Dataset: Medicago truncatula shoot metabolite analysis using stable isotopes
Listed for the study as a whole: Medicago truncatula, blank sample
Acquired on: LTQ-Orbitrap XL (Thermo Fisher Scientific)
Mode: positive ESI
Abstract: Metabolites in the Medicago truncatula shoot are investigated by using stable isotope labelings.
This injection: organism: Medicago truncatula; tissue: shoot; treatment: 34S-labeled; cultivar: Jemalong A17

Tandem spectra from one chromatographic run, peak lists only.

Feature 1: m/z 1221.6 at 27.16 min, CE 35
1089.9 100
989.9 41
978.0 35
878.2 23
889.9 19
879.3 14
1203.3 10
857.9 9
654.8 8
979.1 8
766.1 8
866.2 7
1104.1 5
1172.8 5
991.2 4
1108.3 4
886.9 4
842.9 4

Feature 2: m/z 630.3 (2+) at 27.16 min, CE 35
1127.3 100
585.4 98
564.3 97
542.2 86
519.3 74
586.6 50
497.4 39
775.2 36
612.4 33
533.3 32
598.3 31
555.3 26
498.4 25
757.1 23
607.2 21
489.2 20
467.2 20
597.3 19

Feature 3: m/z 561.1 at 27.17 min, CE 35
313.2 100

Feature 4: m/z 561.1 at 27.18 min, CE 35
313.2 100
314.2 13

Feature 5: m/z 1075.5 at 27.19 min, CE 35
1032.9 100
1031.6 81
1057.3 72
1043.1 69
1058.5 58
945.5 51
799.7 43
1015.1 38
1025.4 37
737.5 33
913.9 33
1012.4 32
912.4 29
894.6 24
831.3 23
883.2 23
854.4 23
747.4 21

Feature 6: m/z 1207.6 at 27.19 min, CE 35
1163.4 100
1189.6 84
1147.4 53
1193.7 50
1111.0 33
1175.3 30
1135.8 22
1131.3 21
1074.4 21
849.7 21
899.4 20
1067.3 19
1117.5 17
687.4 17
635.5 15
841.7 14
397.6 13
825.1 12

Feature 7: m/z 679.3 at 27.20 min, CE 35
647.2 100
540.4 27
522.3 26
629.2 10
661.3 4
333.3 4
508.2 3
615.3 3

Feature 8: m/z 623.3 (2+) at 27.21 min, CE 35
533.2 100
1113.5 76
519.3 53
497.4 50
502.4 43
557.3 35
542.2 33
592.3 28
524.4 23
1083.4 22
511.3 20
703.3 17
534.1 17
835.1 16
581.2 16
381.3 14
614.2 14
600.3 13

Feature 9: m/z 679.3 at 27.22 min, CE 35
647.2 100
540.3 41
522.3 35
648.3 9
629.3 9
508.2 7
661.2 5
333.2 5
615.2 5
523.2 4

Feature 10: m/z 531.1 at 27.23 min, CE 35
283.1 100

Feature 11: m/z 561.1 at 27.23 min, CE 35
313.2 100

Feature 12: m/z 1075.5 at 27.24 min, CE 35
1057.5 100
747.4 93
693.5 72
975.3 67
867.7 50
883.7 44
956.7 43
1031.6 42
833.7 42
582.7 37
1039.1 34
731.4 33
1043.6 32
996.1 32
904.2 32
413.4 27
716.4 26
851.3 25

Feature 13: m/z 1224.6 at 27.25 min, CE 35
1139.8 100
1205.8 65
802.4 64
1061.3 52
1202.1 38
1090.2 38
1138.8 36
1206.7 33
779.2 32
796.3 31
860.0 31
472.4 31
1125.5 30
649.0 29
1161.6 29
349.5 27
1062.4 26
1156.6 25

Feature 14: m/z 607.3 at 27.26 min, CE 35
589.1 100
571.0 77
553.1 47
323.2 37
588.4 36
341.2 25
305.2 21
535.0 12
287.5 12
359.2 11
561.2 10
527.1 10
590.3 7
269.3 6
522.7 6
573.3 5
509.2 5
275.3 5

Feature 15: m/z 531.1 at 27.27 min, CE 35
283.1 100

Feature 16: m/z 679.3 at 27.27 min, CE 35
647.3 100
522.3 35
540.3 32
629.2 13
661.4 9
556.1 5
615.2 5
508.3 5
333.2 3

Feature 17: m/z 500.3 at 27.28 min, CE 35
482.8 100
481.9 68
249.1 61
409.0 33
377.1 26
456.3 23
490.9 22
464.6 21
455.5 18
446.9 17
337.2 16
216.9 15
396.1 14
231.0 14
305.2 10
478.0 9
426.5 8
391.0 8

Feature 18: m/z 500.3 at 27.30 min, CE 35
482.9 100
249.1 97
408.9 53
482.2 48
464.2 27
481.4 22
217.1 22
337.2 19
305.1 16
457.5 16
465.0 15
231.2 13
455.4 12
377.2 11
248.5 11
446.9 9
411.2 7
426.5 6

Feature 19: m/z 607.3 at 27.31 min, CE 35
589.1 100
571.2 34
553.3 27
563.2 21
341.4 17
545.1 16
427.1 16
575.5 15
574.7 12
526.4 11
583.0 11
445.3 11
505.4 11
597.7 10
274.9 9
509.5 9
440.2 8
461.3 8

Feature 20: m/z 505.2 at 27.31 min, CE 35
401.3 100
257.3 6
287.2 3

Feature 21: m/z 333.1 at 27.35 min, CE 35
301.1 100

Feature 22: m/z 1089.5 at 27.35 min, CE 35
1045.3 100
1015.6 72
1057.5 67
969.7 55
996.6 53
347.4 48
1070.7 46
1046.8 27
940.1 26
735.3 23
1041.2 22
509.2 20
776.4 20
1071.3 19
819.6 19
1046.0 17
1061.4 14
849.6 12

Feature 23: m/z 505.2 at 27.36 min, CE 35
401.2 100
257.1 10
287.2 6

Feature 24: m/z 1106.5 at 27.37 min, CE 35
1013.2 100
1077.7 37
913.4 28
888.4 28
866.4 26
1088.4 24
741.1 17
649.2 16
589.3 15
1078.4 14
1062.8 13
502.6 13
726.6 12
1034.8 12
695.2 11
1074.1 11
1061.6 11
786.0 10

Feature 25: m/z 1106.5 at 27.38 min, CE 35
457.2 100
649.2 52
503.0 31
824.9 30
615.1 15
679.1 15
603.2 15
439.4 14
632.9 10
648.6 10
824.3 9
631.5 8
567.2 8
956.8 8
781.1 7
661.0 7
485.0 6
411.4 6

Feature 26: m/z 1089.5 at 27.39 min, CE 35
999.8 100
884.5 82
677.2 66
1071.5 63
1053.4 56
653.2 54
543.6 47
891.4 44
927.6 41
972.9 41
701.4 40
1045.4 38
741.6 37
1044.6 35
973.7 26
567.1 25
717.3 24
747.0 22

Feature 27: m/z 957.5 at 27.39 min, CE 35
913.7 100
921.5 69
827.4 53
897.3 50
939.3 44
619.1 37
627.2 28
828.3 23
795.6 22
882.7 22
879.4 20
927.3 20
543.4 19
861.4 19
757.2 19
351.5 18
813.5 18
803.7 18

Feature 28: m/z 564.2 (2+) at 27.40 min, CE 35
498.2 100
476.3 27
555.3 23
546.3 17
467.3 11
625.1 9
410.2 7
542.3 6
717.3 6
849.2 6
458.3 6
541.2 5
643.2 5
699.2 4
454.3 4
445.3 4
489.3 3
977.2 3

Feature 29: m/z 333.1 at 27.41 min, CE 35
301.1 100

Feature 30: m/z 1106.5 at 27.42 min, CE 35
457.2 100
649.1 79
824.8 53
503.1 40
615.2 17
956.7 16
679.1 15
603.2 15
439.3 13
631.4 13
567.2 11
780.9 11
632.8 10
807.0 9
612.9 8
678.3 8
485.3 7
553.0 6

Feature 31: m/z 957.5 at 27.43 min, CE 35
913.5 100
619.4 43
757.6 42
455.3 27
869.5 25
798.5 21
577.3 20
827.3 19
897.6 17
781.3 17
691.4 16
911.6 16
599.3 15
784.3 15
825.0 15
939.3 12
453.2 12
350.3 11

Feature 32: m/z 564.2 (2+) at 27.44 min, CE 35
498.3 100
476.2 57
467.3 21
555.3 15
546.3 15
717.2 8
489.2 7
625.1 7
410.3 7
458.3 6
454.3 6
542.3 6
445.4 5
849.1 5
643.2 5
453.2 5
541.2 4
977.2 4

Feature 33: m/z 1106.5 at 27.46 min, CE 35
649.1 100
457.3 99
825.0 66
503.1 34
679.0 24
780.9 18
567.1 16
603.2 16
439.2 15
615.3 15
612.9 14
807.0 14
631.3 12
661.1 11
956.9 11
678.4 10
824.0 9
456.7 9

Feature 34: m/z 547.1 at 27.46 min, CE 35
299.2 100

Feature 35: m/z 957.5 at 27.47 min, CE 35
913.6 100
795.7 56
781.5 47
772.5 44
785.8 39
865.0 31
801.8 30
909.3 26
896.6 23
897.3 20
723.7 19
540.6 19
455.6 18
760.5 18
601.0 17
509.4 16
716.5 16
608.3 16

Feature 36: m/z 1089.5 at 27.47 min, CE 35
1045.9 100
1059.6 97
913.6 80
1051.0 80
1019.3 72
948.3 59
1001.3 57
817.7 49
737.6 46
356.0 44
1056.6 42
928.8 42
746.2 40
1042.9 39
1057.4 38
864.6 33
765.6 31
934.4 26

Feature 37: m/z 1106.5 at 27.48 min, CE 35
1091.6 100
750.3 73
749.6 72
1043.6 71
912.4 60
798.9 56
707.7 53
868.1 52
1063.5 51
680.8 50
785.2 45
709.5 45
1089.4 42
651.6 39
880.6 39
1074.9 38
1015.3 37
783.5 37

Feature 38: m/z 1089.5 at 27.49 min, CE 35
1071.1 100
455.3 85
457.3 85
587.5 72
437.6 69
679.1 52
649.1 49
763.1 45
719.3 44
617.7 39
1044.4 39
485.4 38
683.3 37
921.3 36
1057.5 35
894.9 35
1075.4 34
795.0 32

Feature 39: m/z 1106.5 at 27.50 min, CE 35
888.2 100
1069.3 44
788.6 32
995.5 28
1077.7 28
502.8 27
649.4 27
1074.4 26
948.6 25
903.3 21
659.9 20
749.6 20
535.5 20
984.1 19
825.2 19
949.6 16
384.4 16
943.6 15

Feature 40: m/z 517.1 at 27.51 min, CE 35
269.1 100

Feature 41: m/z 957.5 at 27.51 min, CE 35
939.4 100
913.6 75
945.7 61
930.5 36
793.3 31
623.5 25
747.3 25
910.7 25
785.5 22
619.6 19
651.8 18
871.5 18
488.4 16
795.2 15
751.0 15
617.1 14
897.7 13
653.2 13

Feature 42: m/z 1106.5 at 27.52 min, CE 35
1078.4 100
1070.6 69
1074.3 56
800.3 38
1063.3 32
1079.0 28
503.0 27
900.9 25
704.3 24
1080.1 24
949.8 21
1089.0 21
598.6 18
994.0 17
1051.1 16
541.7 16
881.4 14
930.3 14

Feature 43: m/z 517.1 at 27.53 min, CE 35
269.2 100
270.2 14

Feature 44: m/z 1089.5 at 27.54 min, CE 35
1045.4 100
1071.6 40
877.4 35
955.3 24
422.2 22
755.4 15
841.3 13
1018.9 12
761.5 10
551.9 9
927.4 7
796.5 6
961.1 6

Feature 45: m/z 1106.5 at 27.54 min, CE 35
887.9 100
1013.2 91
949.8 43
687.6 34
1088.4 31
1095.2 21
825.2 19
369.0 19
958.1 15
681.3 12
654.6 12
740.5 11
865.0 10
395.6 10
521.0 10
897.6 9
1087.5 9
643.3 9

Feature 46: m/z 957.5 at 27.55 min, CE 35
913.8 100
939.5 94
781.7 75
841.5 73
884.1 63
673.4 53
903.7 52
609.5 45
761.8 43
693.5 38
689.3 36
778.5 35
943.6 35
721.4 32
927.5 29
882.5 29
562.5 24
675.4 21

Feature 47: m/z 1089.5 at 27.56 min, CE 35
987.5 100
646.2 84
922.4 63
915.3 51
1043.6 50
1072.4 45
872.6 42
412.1 40
898.0 40
671.4 37
860.8 37
911.9 33
1004.2 33
952.4 29
745.5 28
567.3 27
757.2 26
589.3 25

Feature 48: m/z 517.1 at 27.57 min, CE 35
269.2 100
270.2 14

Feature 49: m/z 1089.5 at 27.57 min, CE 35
924.6 100
934.1 100
1071.4 85
945.4 83
791.1 78
685.5 73
697.2 65
1072.1 61
779.2 61
1031.7 52
883.2 49
717.0 46
567.3 43
517.4 36
1045.8 29
1041.1 26
778.1 12

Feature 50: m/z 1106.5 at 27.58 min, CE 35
1088.1 100
648.7 84
627.6 76
887.7 69
1090.5 58
566.9 58
1002.3 57
439.1 55
948.8 42
858.2 39
1058.2 36
613.3 35
882.1 33
797.3 33
824.8 31
999.8 30
454.9 28
672.5 27

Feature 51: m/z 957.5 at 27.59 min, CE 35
913.4 100
939.3 73
908.4 39
907.4 24
750.4 23
782.1 23
802.5 22
497.6 22
795.4 22
777.6 20
781.3 15
925.2 15
805.4 15
897.4 14
583.3 14
539.2 13
739.4 12
432.5 11

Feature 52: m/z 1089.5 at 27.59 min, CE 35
781.9 100
1027.0 89
1073.5 82
914.1 80
1071.9 73
636.3 68
844.0 67
1058.1 66
762.7 61
928.9 59
892.3 56
1052.8 56
418.6 55
1053.7 50
1045.9 49
570.7 48
1002.3 41
778.5 39

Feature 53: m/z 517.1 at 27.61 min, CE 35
269.2 100
270.2 12

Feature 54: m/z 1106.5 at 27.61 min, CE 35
457.1 100
1093.2 67
1061.4 61
888.0 55
1013.3 55
901.5 53
1077.6 51
649.1 48
1023.9 47
1094.4 43
900.7 42
991.4 32
781.1 32
824.9 31
1042.6 28
948.8 26
615.2 26
764.8 26

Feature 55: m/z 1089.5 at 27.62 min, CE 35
684.4 100
863.3 88
765.7 87
1071.6 85
874.3 78
437.2 72
934.2 71
1057.6 69
821.5 67
665.8 64
927.1 60
521.7 53
913.2 52
1069.6 51
799.6 48
947.3 47
716.6 43
582.0 38

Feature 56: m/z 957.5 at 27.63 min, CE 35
939.5 100
497.4 23
913.7 17
875.2 16
921.6 15
843.6 15
527.4 14
720.6 13
582.3 12
565.2 12
547.7 12
687.5 12
821.6 10
833.0 10
761.3 10
920.4 10
795.2 10
898.5 9

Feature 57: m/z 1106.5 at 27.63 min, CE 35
1089.5 100
995.7 50
888.1 48
939.9 42
931.8 39
869.6 38
749.4 30
1063.2 28
945.7 27
680.5 27
751.7 26
957.5 26
569.5 26
909.8 23
864.9 22
1045.8 19
949.3 19
491.3 18

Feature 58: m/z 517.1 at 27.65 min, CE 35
269.2 100
270.2 14

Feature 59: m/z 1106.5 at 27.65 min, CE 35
1088.3 100
1095.6 89
1062.5 75
889.0 75
726.5 62
1012.9 61
1047.1 56
1073.2 53
1077.8 53
1060.3 48
678.9 47
649.0 45
983.2 42
917.8 40
825.0 37
962.2 36
1020.0 36
977.6 33

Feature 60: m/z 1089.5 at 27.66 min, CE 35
1045.0 100
1071.2 68
411.0 48
913.6 47
1027.6 41
611.5 38
1057.8 36
493.3 30
1001.1 27
1015.3 24
967.2 22
951.6 20
1057.1 20
908.9 18
927.3 18
779.7 16
511.8 15
985.6 14

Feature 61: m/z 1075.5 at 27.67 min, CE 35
665.4 100
1031.5 98
1057.7 68
953.5 64
868.0 51
731.4 50
960.4 49
723.4 49
1025.3 47
827.2 45
1030.9 40
1043.2 40
652.6 36
790.4 29
1012.5 28
738.8 27
864.2 27
809.4 22

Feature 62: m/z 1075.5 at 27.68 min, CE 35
457.3 100
649.1 91
810.8 71
942.8 50
664.9 50
603.0 46
503.2 44
781.0 41
631.3 28
793.1 26
567.1 26
471.2 25
635.2 19
796.7 15
612.9 15
648.5 14
1055.2 14
942.1 14

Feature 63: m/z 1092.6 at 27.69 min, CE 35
1048.7 100
999.5 95
1005.4 47
1060.3 44
718.7 40
662.7 34
1046.5 31
646.7 28
869.3 26
958.2 22
725.3 21
963.5 21
427.2 20
1038.6 18
1074.2 16
771.3 15
358.3 14
1014.4 12

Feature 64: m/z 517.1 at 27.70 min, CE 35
269.2 100

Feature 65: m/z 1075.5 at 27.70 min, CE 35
1058.3 100
1054.3 82
1042.7 73
1040.6 55
962.5 42
1032.6 41
939.7 40
1025.9 35
1044.9 35
878.5 34
611.5 31
747.7 31
866.5 28
990.3 27
960.2 25
731.6 23
1038.5 23
538.3 22

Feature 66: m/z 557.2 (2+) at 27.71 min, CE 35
491.3 100
951.4 100
460.3 35
476.2 31
467.3 29
445.2 26
423.3 21
539.2 20
703.3 15
454.3 14
535.3 11
625.1 11
469.1 11
482.3 11
449.2 10
643.0 10
981.4 9
436.3 9

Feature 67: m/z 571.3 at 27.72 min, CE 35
553.1 100
305.3 97
535.2 43
287.2 38
323.2 31
269.3 20
517.1 16
552.3 11
525.3 11
201.1 8
289.3 4
499.3 4
491.2 4
391.1 3
551.7 3
395.2 3
465.3 3
526.3 3

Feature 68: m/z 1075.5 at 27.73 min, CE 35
899.3 100
1031.6 60
1056.6 44
815.3 42
717.3 38
867.5 35
1043.3 32
509.5 29
719.3 28
827.6 28
701.1 26
615.2 25
1034.1 23
1011.7 22
648.6 21
681.2 20
919.0 19
1029.7 18

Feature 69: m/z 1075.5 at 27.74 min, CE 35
1013.4 100
1058.5 50
810.6 40
775.4 30
724.0 23
962.5 22
679.5 18
995.8 18
700.1 17
1062.0 16
501.1 15
609.1 15
1032.4 14
714.5 14
913.8 10
650.5 10
946.2 9
834.8 9

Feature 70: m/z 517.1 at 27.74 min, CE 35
269.2 100

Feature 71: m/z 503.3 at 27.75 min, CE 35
457.3 100
485.1 52
255.1 30
439.2 25
441.3 20
459.3 19
423.4 11
467.2 7
395.3 6
297.3 6
203.2 5
377.4 4
411.5 3
381.3 3

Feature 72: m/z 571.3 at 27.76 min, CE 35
305.2 100
553.0 98
287.4 42
535.2 40
323.0 33
552.3 21
269.3 20
517.2 13
201.2 8
534.5 7
499.4 5
271.3 5
289.3 4
391.0 3
491.3 3

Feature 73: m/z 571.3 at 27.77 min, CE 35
554.2 100
553.5 57
305.3 38
432.6 35
306.3 30
529.5 30
539.5 28
528.8 28
377.2 22
540.3 19
555.3 18
288.3 15
487.3 14
414.4 14
498.3 13
395.5 13
535.8 13
462.2 12

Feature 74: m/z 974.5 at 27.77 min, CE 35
457.3 100
649.2 55
567.1 38
438.9 22
503.0 22
603.1 19
661.0 16
439.6 16
613.1 15
631.4 13
956.3 12
825.0 11
633.0 11
678.4 11
696.2 10
615.0 10
643.3 9
485.4 8
